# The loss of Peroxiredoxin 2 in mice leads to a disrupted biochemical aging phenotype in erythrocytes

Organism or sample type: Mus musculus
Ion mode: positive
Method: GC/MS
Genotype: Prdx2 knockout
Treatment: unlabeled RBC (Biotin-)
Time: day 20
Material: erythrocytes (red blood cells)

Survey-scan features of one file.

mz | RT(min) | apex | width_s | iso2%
206.5 | 8.68 | 1.1e5 | 1 | -
96.2 | 8.68 | 1.0e5 | 1 | -
217.2 | 8.68 | 6.6e4 | 2 | -
211.2 | 8.68 | 1.5e5 | 1 | -
369.2 | 8.68 | 8.8e4 | 2 | -
210.6 | 8.69 | 1.4e5 | 2 | -
212.2 | 8.70 | 1.6e5 | 1 | -
71.7 | 8.70 | 6.3e4 | 2 | -
133.1 | 8.70 | 1.2e5 | 3 | -
281.2 | 8.72 | 9.7e4 | 4 | -
65.9 | 8.72 | 6.4e4 | 2 | -
72.1 | 8.73 | 1.1e5 | 3 | -
96.0 | 8.73 | 6.5e4 | 2 | -
191.2 | 8.73 | 6.9e4 | 1 | -
132.9 | 8.74 | 7.6e4 | 3 | -
146.0 | 8.76 | 8.4e4 | 2 | -
355.2 | 8.76 | 6.3e4 | 2 | -
216.2 | 8.80 | 7.5e4 | 1 | -
74.1 | 8.80 | 2.4e5 | 1 | -
143.2 | 8.80 | 2.3e5 | 1 | -
141.2 | 8.80 | 1.6e5 | 1 | -
144.1 | 8.80 | 1.3e5 | 1 | -
102.1 | 8.80 | 1.2e5 | 1 | -
115.1 | 8.80 | 9.6e4 | 1 | -
217.1 | 8.80 | 6.5e4 | 2 | -
243.2 | 8.80 | 6.4e4 | 1 | -
71.3 | 8.81 | 7.8e4 | 3 | -
281.2 | 8.82 | 8.7e4 | 4 | -
208.2 | 8.83 | 1.5e5 | 2 | -
58.2 | 8.83 | 1.0e5 | 1 | -
320.2 | 8.83 | 1.0e5 | 1 | -
145.6 | 8.83 | 8.8e4 | 1 | -
258.2 | 8.83 | 7.5e4 | 1 | -
274.3 | 8.83 | 7.4e4 | 1 | -
101.1 | 8.83 | 7.1e4 | 2 | -
243.4 | 8.83 | 7.0e4 | 1 | -
72.1 | 8.83 | 3.1e5 | 2 | -
148.1 | 8.83 | 3.1e5 | 1 | -
84.1 | 8.83 | 3.1e5 | 1 | -
100.0 | 8.83 | 3.0e5 | 1 | -
129.1 | 8.83 | 2.5e5 | 1 | -
149.1 | 8.83 | 2.4e5 | 1 | -
133.1 | 8.83 | 2.4e5 | 1 | -
218.2 | 8.83 | 2.3e5 | 1 | -
348.2 | 8.83 | 2.3e5 | 1 | 9
56.1 | 8.83 | 2.0e5 | 1 | -
158.0 | 8.83 | 1.9e5 | 1 | -
204.2 | 8.83 | 1.6e5 | 1 | -
146.2 | 8.83 | 1.4e5 | 3 | -
231.1 | 8.83 | 1.3e5 | 1 | -
77.1 | 8.83 | 1.3e5 | 3 | -
55.1 | 8.83 | 1.3e5 | 1 | -
132.2 | 8.83 | 1.2e5 | 2 | -
131.2 | 8.83 | 1.0e5 | 2 | -
130.1 | 8.83 | 1.0e5 | 2 | -
221.1 | 8.83 | 9.7e4 | 2 | -
214.2 | 8.83 | 8.0e4 | 1 | -
115.8 | 8.83 | 7.7e4 | 2 | -
203.4 | 8.83 | 7.7e4 | 2 | -
150.1 | 8.83 | 7.6e4 | 2 | -
117.1 | 8.83 | 7.4e4 | 1 | -
113.1 | 8.83 | 7.2e4 | 1 | -
363.3 | 8.83 | 6.5e4 | 1 | -
59.1 | 8.84 | 1.8e5 | 1 | -
71.2 | 8.84 | 1.2e5 | 1 | -
115.1 | 8.84 | 1.1e5 | 1 | -
114.3 | 8.84 | 1.1e5 | 1 | -
86.1 | 8.85 | 7.8e4 | 3 | -
257.2 | 8.87 | 8.8e4 | 2 | -
188.2 | 8.88 | 2.1e5 | 1 | -
216.2 | 8.88 | 9.3e4 | 1 | -
218.4 | 8.88 | 7.5e4 | 2 | -
133.1 | 8.88 | 6.7e4 | 2 | -
69.1 | 8.89 | 6.8e4 | 2 | -
206.6 | 8.89 | 1.9e5 | 3 | -
281.2 | 8.90 | 8.1e4 | 2 | -
149.2 | 8.90 | 6.3e4 | 2 | -
218.1 | 8.91 | 9.9e4 | 1 | -
221.2 | 8.91 | 7.3e4 | 2 | -
280.8 | 8.92 | 7.8e4 | 2 | -
133.0 | 8.94 | 8.8e4 | 3 | -
146.2 | 8.94 | 7.3e4 | 3 | -
74.3 | 8.95 | 6.3e4 | 2 | -
146.7 | 8.95 | 1.8e5 | 2 | -
191.0 | 8.95 | 8.5e4 | 3 | -
209.1 | 8.96 | 9.5e4 | 1 | -
148.1 | 8.97 | 9.1e4 | 4 | -
72.6 | 8.99 | 1.8e5 | 2 | -
59.1 | 9.01 | 7.9e4 | 1 | -
74.8 | 9.05 | 1.2e5 | 2 | -
96.1 | 9.06 | 9.7e4 | 2 | -
117.1 | 9.08 | 7.7e4 | 2 | -
146.6 | 9.09 | 1.5e5 | 3 | -
66.1 | 9.09 | 7.1e4 | 1 | -
76.3 | 9.09 | 6.4e4 | 2 | -
299.2 | 9.09 | 1.2e5 | 1 | -
72.3 | 9.09 | 1.6e5 | 2 | -
193.1 | 9.09 | 6.7e4 | 3 | -
206.3 | 9.10 | 8.7e4 | 4 | -
298.7 | 9.10 | 6.4e4 | 2 | -
